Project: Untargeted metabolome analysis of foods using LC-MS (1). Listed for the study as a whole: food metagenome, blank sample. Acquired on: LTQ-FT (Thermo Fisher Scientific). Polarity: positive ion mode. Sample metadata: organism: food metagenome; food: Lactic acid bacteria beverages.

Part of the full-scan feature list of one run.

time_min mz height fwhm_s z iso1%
104.21 670.552 3.9e3 17 - -
104.24 776.468 7.2e3 19 - -
104.24 865.540 5.1e3 19 - -
104.24 759.599 4.1e3 34 - -
104.24 584.370 3.5e3 27 - -
104.24 392.337 3.3e3 50 - -
104.28 672.528 9.0e3 28 - -
104.28 685.638 6.0e3 51 - -
104.28 761.465 5.8e3 8 - -
104.28 460.344 5.4e3 28 - -
104.28 552.305 3.7e3 23 - -
104.31 805.500 8.8e3 87 - -
104.31 839.167 5.0e3 14 - -
104.31 422.237 4.5e3 52 - -
104.35 1012.312 5.8e3 25 - -
104.35 686.430 4.2e3 18 - -
104.35 646.372 4.2e3 29 - -
104.35 998.301 3.7e3 19 - -
104.38 758.604 8.6e3 49 - -
104.38 564.883 6.7e3 148 1 36
104.38 518.835 5.6e3 75 - -
104.38 598.501 4.3e3 25 - -
104.38 524.307 3.7e3 72 - -
104.41 628.505 1.0e4 22 - -
104.41 642.524 8.0e3 29 - -
104.41 1013.296 6.3e3 55 - -
104.41 953.855 4.3e3 23 - -
104.41 701.583 3.7e3 14 - -
104.44 393.208 6.0e3 18 - -
104.44 408.279 4.8e3 111 - -
104.44 1000.286 4.5e3 12 - -
104.44 364.233 4.1e3 70 - -
104.44 966.119 3.9e3 12 - -
104.46 406.243 7.6e3 93 - -
104.46 700.429 6.5e3 78 - -
104.46 1120.615 6.4e3 34 - -
104.46 1160.335 6.1e3 28 - -
104.46 999.303 4.7e3 35 - -
104.46 834.532 4.2e3 25 - -
104.46 715.587 3.9e3 33 - -
104.46 496.283 3.6e3 28 - -
104.46 484.276 3.3e3 30 - -
104.46 365.106 3.3e3 25 - -
104.51 280.248 1.0e4 146 - -
104.51 584.482 7.6e3 21 - -
104.51 378.249 5.5e3 78 - -
104.51 410.238 4.8e3 47 - -
104.51 847.061 4.5e3 20 - -
104.51 464.286 3.8e3 29 - -
104.51 628.401 3.3e3 48 - -
104.56 959.671 6.8e3 61 - -
104.56 480.279 4.5e3 40 - -
104.56 554.317 4.5e3 65 - -
104.56 374.255 4.4e3 32 - -
104.56 559.449 4.2e3 23 - -
104.56 392.229 3.9e3 129 - -
104.61 297.290 2.0e4 18 - -
104.61 360.275 6.9e3 128 - -
104.61 714.579 6.9e3 85 - -
104.61 909.550 6.5e3 23 - -
104.61 431.245 3.3e3 26 - -
104.65 256.263 7.8e4 21 1 14
104.65 568.549 3.8e4 21 1 48
104.65 1014.314 6.7e3 32 - -
104.65 554.470 5.6e3 25 - -
104.65 610.563 5.3e3 36 - -
104.65 528.441 3.5e3 21 - -
104.69 568.485 5.2e3 31 - -
104.69 936.569 5.1e3 25 - -
104.73 496.421 7.0e3 11 - -
104.73 672.419 7.0e3 41 - -
104.73 598.500 4.9e3 12 - -
104.77 510.439 5.7e3 15 - -
104.77 717.448 5.5e3 28 - -
104.77 283.263 4.5e3 24 - -
104.77 656.406 3.7e3 28 - -
104.77 671.548 3.5e3 28 - -
104.81 1012.298 8.6e3 59 - -
104.81 560.325 7.5e3 19 - -
104.81 849.525 7.1e3 82 - -
104.88 271.188 5.6e3 20 - -
104.88 440.270 5.0e3 43 - -
104.88 774.494 4.1e3 25 - -
104.93 629.195 3.9e4 17 - -
104.93 596.567 3.3e4 13 - -
104.93 962.240 9.1e3 17 - -
104.93 732.451 7.0e3 33 - -
104.93 805.503 6.8e3 25 - -
104.93 482.290 3.5e3 20 - -
104.99 610.568 8.0e3 56 - -
105.12 284.910 2.9e4 19 - -
105.12 563.834 1.7e4 21 - -
105.17 520.735 7.8e4 15 - -
105.17 637.664 6.4e4 11 - -
105.17 843.093 3.1e4 14 - -
105.17 562.951 2.9e4 28 - -
105.17 562.069 2.6e4 19 - -
105.17 516.972 2.5e4 14 - -
105.17 519.210 2.4e4 19 - -
105.17 750.199 2.4e4 28 - -
